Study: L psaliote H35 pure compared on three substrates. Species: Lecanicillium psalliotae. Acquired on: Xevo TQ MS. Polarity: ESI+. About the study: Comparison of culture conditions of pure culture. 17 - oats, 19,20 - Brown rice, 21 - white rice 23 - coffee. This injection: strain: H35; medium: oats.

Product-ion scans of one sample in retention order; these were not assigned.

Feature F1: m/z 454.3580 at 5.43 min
(267.1743, 0.214)
(380.2180, 0.486)
(393.2611, 0.610)
(424.2098, 1.000)
(425.2076, 0.199)
(437.2700, 0.176)

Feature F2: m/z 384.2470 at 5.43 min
(236.0845, 0.056)
(266.2518, 0.078)
(278.1256, 0.055)
(278.2464, 0.726)
(279.2562, 0.171)
(280.2541, 0.067)
(280.2713, 0.055)
(296.2588, 0.487)
(297.2574, 0.106)
(306.1232, 0.481)
(306.2469, 0.079)
(307.1179, 0.050)
(307.1341, 0.050)
(307.2282, 0.079)
(308.2551, 0.136)
(320.2576, 1.000)
(321.2624, 0.226)
(322.2698, 0.097)
(324.1287, 0.114)
(324.1515, 0.067)
(324.2556, 0.137)
(324.2790, 0.060)
(336.2527, 0.056)
(338.1501, 0.386)
(338.2097, 0.162)
(338.2682, 0.126)
(339.1538, 0.081)
(339.2244, 0.053)
(342.2636, 0.274)
(346.1512, 0.049)
(366.1322, 0.057)
(366.1478, 0.180)
(366.2637, 0.352)
(367.2664, 0.099)

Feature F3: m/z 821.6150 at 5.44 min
(236.1485, 0.284)
(480.3669, 0.375)
(481.3686, 0.093)
(498.3799, 1.000)
(499.3826, 0.230)
(690.4218, 0.170)
(691.4230, 0.081)
(692.4356, 0.111)
(707.4465, 0.336)
(708.4507, 0.172)
(709.4643, 0.423)
(710.4724, 0.098)
(778.5079, 0.078)
(779.5115, 0.045)
(780.5181, 0.085)

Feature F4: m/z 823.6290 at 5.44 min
(236.1496, 0.466)
(480.3687, 0.511)
(481.3734, 0.188)
(482.3754, 0.057)
(498.3795, 1.000)
(499.3821, 0.509)
(500.3824, 0.115)
(690.4195, 0.055)
(691.4233, 0.114)
(692.4189, 0.069)
(692.4447, 0.115)
(693.4376, 0.100)
(707.4474, 0.103)
(708.4516, 0.261)
(709.4592, 0.737)
(710.4653, 0.311)
(711.4713, 0.060)
(779.5210, 0.056)
(780.5223, 0.163)
(781.5334, 0.076)
(821.5067, 0.067)

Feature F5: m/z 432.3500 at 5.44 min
(72.0820, 0.119)
(86.0975, 0.172)
(114.0913, 0.494)
(116.1083, 0.215)
(144.1039, 0.067)
(174.1113, 0.687)
(282.2814, 0.212)
(300.2907, 0.156)
(305.2242, 0.072)
(336.3234, 0.185)
(351.1649, 0.171)
(352.1587, 0.082)
(353.1758, 0.518)
(354.3377, 0.639)
(355.3401, 0.149)
(366.3374, 0.157)
(367.3409, 0.080)
(372.3458, 0.907)
(373.3498, 0.215)
(390.2151, 0.095)
(390.2480, 0.089)
(392.1898, 0.085)
(396.3480, 0.222)
(414.3560, 1.000)
(415.3593, 0.376)
(416.2793, 0.220)
(417.2344, 0.115)
(417.2860, 0.068)
(419.2238, 0.077)

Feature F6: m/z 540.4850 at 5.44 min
(180.1379, 0.377)
(198.1471, 0.621)
(235.1265, 0.340)
(241.0826, 0.281)
(268.1483, 0.303)
(288.0461, 1.000)
(316.1115, 0.318)
(340.3303, 0.508)
(356.1121, 0.475)
(357.0991, 0.305)
(376.2045, 0.286)
(383.3674, 0.273)
(390.2285, 0.288)
(391.3050, 0.645)
(412.3155, 0.681)
(415.2462, 0.283)
(468.2191, 0.266)
(481.2769, 0.287)
(482.2930, 0.525)
(508.3365, 0.378)
(522.2017, 0.262)
(522.3536, 0.286)
(522.3892, 0.266)
(522.4653, 0.706)
(524.2913, 0.421)
(525.3384, 0.276)

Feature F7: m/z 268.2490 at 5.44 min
(145.1002, 0.408)
(147.0867, 0.231)
(157.1001, 0.258)
(159.1166, 0.405)
(171.1163, 0.228)
(197.1341, 0.520)
(212.1070, 0.293)
(216.0556, 0.343)
(221.0237, 0.697)
(225.1275, 0.425)
(227.0872, 0.433)
(236.0947, 0.228)
(241.0997, 0.287)
(242.1241, 0.239)
(249.0896, 0.222)
(249.1664, 0.346)
(251.1076, 0.360)
(251.1392, 0.556)
(251.1842, 0.548)
(253.0989, 0.294)
(253.1837, 0.332)
(253.1999, 1.000)

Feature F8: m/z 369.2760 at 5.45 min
(116.1075, 0.353)
(123.1186, 0.193)
(185.0983, 0.103)
(187.1497, 0.091)
(192.1069, 0.105)
(239.0399, 0.095)
(283.2613, 0.619)
(309.1867, 0.099)
(316.2127, 0.505)
(326.3039, 0.174)
(329.1327, 0.090)
(340.3228, 1.000)
(341.3233, 0.289)
(343.1449, 0.103)
(352.1698, 0.185)
(355.2227, 0.120)
(355.2855, 0.147)

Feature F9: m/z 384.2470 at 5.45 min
(123.1144, 0.109)
(148.1112, 0.135)
(265.1647, 0.111)
(270.1946, 0.098)
(273.0885, 0.103)
(278.2483, 0.754)
(279.2495, 0.158)
(282.2791, 0.113)
(283.2622, 0.147)
(290.1955, 0.126)
(296.2463, 0.260)
(296.2654, 0.270)
(306.1243, 0.157)
(320.2584, 1.000)
(321.2612, 0.114)
(338.1505, 0.178)
(338.2172, 0.099)
(338.2641, 0.200)
(339.2155, 0.138)
(340.3186, 0.158)
(342.2602, 0.127)
(352.1326, 0.122)
(366.1446, 0.197)
(366.2063, 0.105)
(366.2644, 0.481)
(367.1977, 0.128)
(370.3305, 0.154)

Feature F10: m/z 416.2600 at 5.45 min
(119.0852, 0.430)
(157.0986, 0.168)
(159.1160, 0.184)
(232.1246, 0.179)
(248.0966, 0.296)
(253.1950, 0.813)
(254.2047, 0.335)
(271.2047, 1.000)
(272.2111, 0.301)
(274.1493, 0.171)
(281.1443, 0.239)
(316.1500, 0.197)
(335.1814, 0.533)
(348.2531, 0.180)
(353.1999, 0.202)
(354.1458, 0.186)
(374.1205, 0.245)
(375.1693, 0.620)
(387.0935, 0.183)
(388.2790, 0.244)
(398.2675, 0.539)
(398.2835, 0.201)
(399.2658, 0.288)
(400.2038, 0.185)
(401.3275, 0.172)

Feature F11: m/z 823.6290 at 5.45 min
(236.1349, 0.076)
(236.1501, 0.429)
(237.1522, 0.111)
(369.1755, 0.058)
(480.3691, 0.364)
(481.3729, 0.333)
(482.3779, 0.086)
(498.3801, 0.915)
(499.3806, 0.798)
(500.3853, 0.160)
(690.4160, 0.088)
(691.4236, 0.216)
(692.4270, 0.100)
(707.4372, 0.088)
(708.4517, 1.000)
(709.4591, 0.480)
(710.4653, 0.131)
(711.4875, 0.043)
(779.5147, 0.240)
(780.5176, 0.187)
(781.5159, 0.042)
(821.5092, 0.201)

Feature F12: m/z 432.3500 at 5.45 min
(114.0912, 0.693)
(174.1113, 0.922)
(303.1914, 0.260)
(334.2499, 0.208)
(336.3248, 0.203)
(345.2545, 0.180)
(351.1613, 0.527)
(353.1752, 0.314)
(353.1983, 1.000)
(354.3372, 0.586)
(360.1731, 0.206)
(366.3404, 0.211)
(372.3464, 0.795)
(378.3422, 0.193)
(389.2667, 0.179)
(390.2468, 0.227)
(391.1859, 0.258)
(395.2102, 0.198)
(396.3495, 0.414)
(398.2599, 0.200)
(402.1880, 0.222)
(414.2580, 0.197)
(414.3540, 0.881)
(415.3617, 0.228)
(416.2805, 0.433)
(417.2410, 0.602)
(419.1842, 0.543)
(419.2023, 0.220)

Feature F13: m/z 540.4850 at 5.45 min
(135.0875, 0.348)
(161.9318, 0.247)
(200.1656, 0.288)
(293.2148, 0.280)
(340.3259, 0.549)
(341.3277, 0.430)
(400.3961, 0.384)
(481.1830, 0.262)
(481.2349, 1.000)
(512.2825, 0.252)
(522.2856, 0.712)
(522.3552, 0.258)
(523.2783, 0.464)
(524.3676, 0.685)
(524.4007, 0.251)
(525.2997, 0.287)
(525.3455, 0.266)
(525.3807, 0.353)
(526.3435, 0.278)

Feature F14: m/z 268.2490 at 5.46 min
(157.1001, 0.320)
(169.1043, 0.295)
(171.1196, 0.407)
(183.1132, 0.415)
(188.0644, 0.316)
(197.1257, 0.618)
(207.1107, 0.415)
(211.1449, 0.393)
(213.1331, 0.287)
(225.0902, 0.359)
(227.0795, 0.474)
(228.0858, 0.320)
(242.1606, 0.326)
(249.1629, 0.309)
(250.1324, 0.295)
(251.1187, 0.396)
(251.1779, 0.341)
(252.1572, 0.375)
(253.1943, 1.000)
(254.0479, 0.298)

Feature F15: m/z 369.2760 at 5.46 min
(116.1073, 0.400)
(257.0430, 0.256)
(277.2047, 0.120)
(283.2644, 0.690)
(288.1873, 0.124)
(296.2914, 0.125)
(309.1856, 0.160)
(316.2098, 0.432)
(317.2090, 0.156)
(326.3151, 0.156)
(327.1612, 0.130)
(327.2095, 0.116)
(329.1186, 0.222)
(329.1385, 0.176)
(331.2211, 0.143)
(332.1613, 0.162)
(332.2329, 0.166)
(340.3201, 1.000)
(341.3113, 0.174)
(351.1602, 0.246)
(352.3228, 0.148)
(353.2203, 0.252)
(355.2053, 0.128)

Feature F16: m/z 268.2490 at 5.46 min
(159.0808, 0.330)
(183.1184, 0.365)
(195.1120, 0.269)
(207.0813, 0.457)
(209.1234, 0.282)
(211.1549, 0.749)
(214.1665, 0.299)
(223.1526, 0.370)
(226.0823, 0.296)
(226.1265, 0.386)
(227.0695, 0.405)
(229.1123, 0.528)
(236.0823, 0.272)
(241.0772, 0.564)
(242.0769, 0.274)
(250.1719, 0.319)
(251.1511, 0.311)
(251.1802, 0.712)
(253.1945, 1.000)
(254.0437, 0.256)

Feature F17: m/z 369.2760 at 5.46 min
(116.1051, 0.531)
(123.1190, 0.302)
(185.0069, 0.130)
(193.0407, 0.131)
(239.0352, 0.155)
(243.1600, 0.151)
(283.2633, 0.985)
(297.0959, 0.135)
(310.3118, 0.140)
(311.2010, 0.151)
(316.2034, 0.280)
(316.2203, 0.394)
(326.3047, 0.307)
(329.1295, 0.299)
(340.3203, 1.000)
(351.1635, 0.232)
(353.2138, 0.134)
(353.2464, 0.220)
(369.2788, 0.219)

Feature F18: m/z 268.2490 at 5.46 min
(136.0572, 0.435)
(145.1000, 0.418)
(147.1200, 0.398)
(157.0989, 0.371)
(159.1184, 0.371)
(160.1220, 0.376)
(181.0985, 0.409)
(183.0511, 0.344)
(197.1321, 0.876)
(202.0852, 0.361)
(208.0930, 0.337)
(209.0302, 0.501)
(209.1260, 0.440)
(213.0828, 0.392)
(213.1658, 0.581)
(225.1231, 0.403)
(227.1339, 0.351)
(228.2336, 0.710)
(249.1628, 1.000)
(251.1217, 0.420)
(251.1729, 0.527)
(251.1895, 0.349)
(253.1884, 0.919)
(253.2050, 0.501)

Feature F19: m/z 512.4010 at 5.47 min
(123.1166, 0.007)
(184.1682, 0.006)
(255.2310, 0.018)
(312.2897, 0.104)
(313.2932, 0.022)
(512.3956, 1.000)

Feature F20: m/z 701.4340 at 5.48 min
(700.3702, 0.007)
(700.4040, 0.008)
(700.4655, 0.019)
(701.2755, 0.010)
(701.3732, 1.000)
(701.4480, 0.020)
(701.5158, 0.006)
(701.5543, 0.008)

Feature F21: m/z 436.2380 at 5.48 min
(95.0842, 0.106)
(121.1011, 0.102)
(123.1151, 0.124)
(131.0891, 0.098)
(132.0110, 0.202)
(149.1317, 0.764)
(150.1344, 0.152)
(159.1137, 0.101)
(173.0984, 0.146)
(187.1490, 0.101)
(191.1049, 0.136)
(206.1185, 0.142)
(219.2134, 0.281)
(220.2158, 0.104)
(245.1519, 0.222)
(246.1503, 0.128)
(265.1592, 0.115)
(315.2346, 0.875)
(316.2334, 0.304)
(353.1828, 0.166)
(355.2026, 0.151)
(379.2454, 1.000)
(380.2524, 0.306)
(390.2437, 0.368)
(392.2766, 0.117)
(395.2134, 0.125)
(418.2365, 0.355)
(418.2635, 0.138)
(419.2457, 0.331)
(421.2462, 0.125)
(421.2706, 0.199)

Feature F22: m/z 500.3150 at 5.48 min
(259.1299, 0.022)
(310.1084, 0.021)
(324.2477, 0.019)
(340.1731, 0.023)
(362.1757, 0.018)
(386.1616, 0.024)
(390.1695, 0.022)
(396.1332, 0.021)
(398.1452, 0.018)
(403.1844, 0.023)
(404.1721, 0.020)
(407.2645, 0.020)
(432.1799, 0.024)
(435.1617, 0.018)
(441.2352, 0.089)
(442.2404, 0.023)
(459.2351, 0.016)
(462.0764, 0.020)
(468.2113, 0.025)
(470.3082, 0.023)
(472.2382, 0.020)
(481.3059, 0.089)
(482.2949, 0.037)
(482.3628, 0.016)
(483.3246, 0.022)
(485.3180, 0.021)
(500.3142, 1.000)

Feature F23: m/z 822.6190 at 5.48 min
(236.1503, 0.193)
(480.3696, 0.401)
(481.3691, 0.088)
(481.3887, 0.043)
(498.3764, 1.000)
(499.3806, 0.265)
(690.4214, 0.188)
(691.4352, 0.053)
(707.4445, 0.200)
(708.4501, 0.142)
(709.4588, 0.178)
(710.4620, 0.052)
(778.5115, 0.053)

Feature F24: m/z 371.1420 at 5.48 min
(206.0476, 0.067)
(207.0258, 0.041)
(283.1793, 0.062)
(286.1278, 0.066)
(290.0657, 0.069)
(301.1946, 0.049)
(304.1025, 0.043)
(318.0599, 0.193)
(329.1172, 0.063)
(330.1258, 0.044)
(331.1382, 0.338)
(332.1443, 0.154)
(333.1523, 1.000)
(334.1541, 0.122)
(346.1310, 0.054)
(357.2164, 0.067)

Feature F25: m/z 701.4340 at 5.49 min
(163.1182, 0.736)
(207.0701, 0.596)
(248.0951, 0.544)
(351.1577, 0.727)
(385.0990, 0.552)
(407.1171, 0.544)
(462.3147, 0.537)
(471.0818, 0.603)
(486.1102, 0.625)
(486.1496, 0.522)
(519.2750, 0.548)
(526.3494, 0.738)
(527.3585, 0.602)
(528.3638, 0.927)
(536.1992, 0.853)
(565.3304, 0.625)
(641.2352, 0.956)
(641.3297, 1.000)
(643.3448, 0.721)
(644.3596, 0.728)
(656.3262, 0.780)
(666.4471, 0.920)
(669.2346, 0.702)
(669.4574, 0.566)
(669.4908, 0.641)
(684.2224, 0.544)
(685.2157, 0.912)

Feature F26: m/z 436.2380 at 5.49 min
(91.0570, 0.256)
(93.0713, 0.380)
(125.1321, 0.261)
(138.0527, 0.400)
(149.1318, 0.431)
(181.1016, 0.227)
(191.1040, 0.732)
(213.1263, 0.248)
(219.2117, 0.243)
(245.1579, 0.792)
(255.0919, 0.262)
(263.1423, 0.247)
(296.1338, 0.246)
(299.1769, 0.293)
(315.2329, 1.000)
(364.1313, 0.331)
(373.2509, 0.249)
(375.2746, 0.252)
(379.2374, 0.403)
(379.2516, 0.852)
(390.2378, 0.479)
(391.2577, 0.283)
(394.1881, 0.225)
(407.2462, 0.237)
(418.2436, 0.555)
(418.2615, 0.272)
(419.2521, 0.619)
(421.2780, 0.729)

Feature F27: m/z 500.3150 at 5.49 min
(253.1782, 0.043)
(303.1846, 0.036)
(317.1657, 0.034)
(390.1714, 0.051)
(399.1375, 0.037)
(406.1995, 0.036)
(407.2563, 0.041)
(407.2742, 0.040)
(432.1823, 0.046)
(441.2358, 0.037)
(442.1703, 0.056)
(443.2308, 0.041)
(461.2669, 0.071)
(463.3813, 0.049)
(472.2449, 0.059)
(481.3042, 0.240)
(482.3089, 0.067)
(500.3152, 1.000)

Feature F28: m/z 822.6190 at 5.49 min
(236.1494, 0.234)
(480.3701, 0.427)
(481.3714, 0.128)
(498.3806, 1.000)
(499.3835, 0.357)
(500.3896, 0.085)
(690.4290, 0.070)
(691.4252, 0.064)
(692.4335, 0.090)
(707.4473, 0.295)
(708.4496, 0.223)
(709.4604, 0.354)
(710.4701, 0.131)
(778.5148, 0.095)
(779.5230, 0.097)
(780.5128, 0.085)

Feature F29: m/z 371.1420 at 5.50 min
(116.1055, 0.097)
(221.1371, 0.118)
(247.1479, 0.141)
(290.0576, 0.148)
(290.0752, 0.085)
(299.1757, 0.084)
(300.0477, 0.078)
(300.1752, 0.077)
(310.1369, 0.162)
(316.2110, 0.080)
(318.0607, 1.000)
(319.0573, 0.129)
(329.1173, 0.086)
(330.1326, 0.103)
(331.1357, 0.286)
(331.1563, 0.099)
(331.1781, 0.083)
(332.1431, 0.139)
(333.1513, 0.931)
(334.1496, 0.122)
(343.2529, 0.086)
(346.1299, 0.201)
(353.2570, 0.081)
(354.2452, 0.089)
(355.1682, 0.092)
(355.2073, 0.084)

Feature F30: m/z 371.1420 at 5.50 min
(221.1326, 0.136)
(234.1159, 0.104)
(244.1486, 0.091)
(263.0560, 0.090)
(263.1760, 0.109)
(270.0727, 0.088)
(286.1413, 0.134)
(290.0663, 0.279)
(291.0543, 0.134)
(300.0524, 0.109)
(310.1342, 0.141)
(310.1459, 0.208)
(318.0626, 0.897)
(331.1356, 0.207)
(331.1771, 0.114)
(332.1437, 0.187)
(333.1510, 1.000)
(346.1227, 0.266)
(355.1744, 0.166)
(356.1142, 0.125)
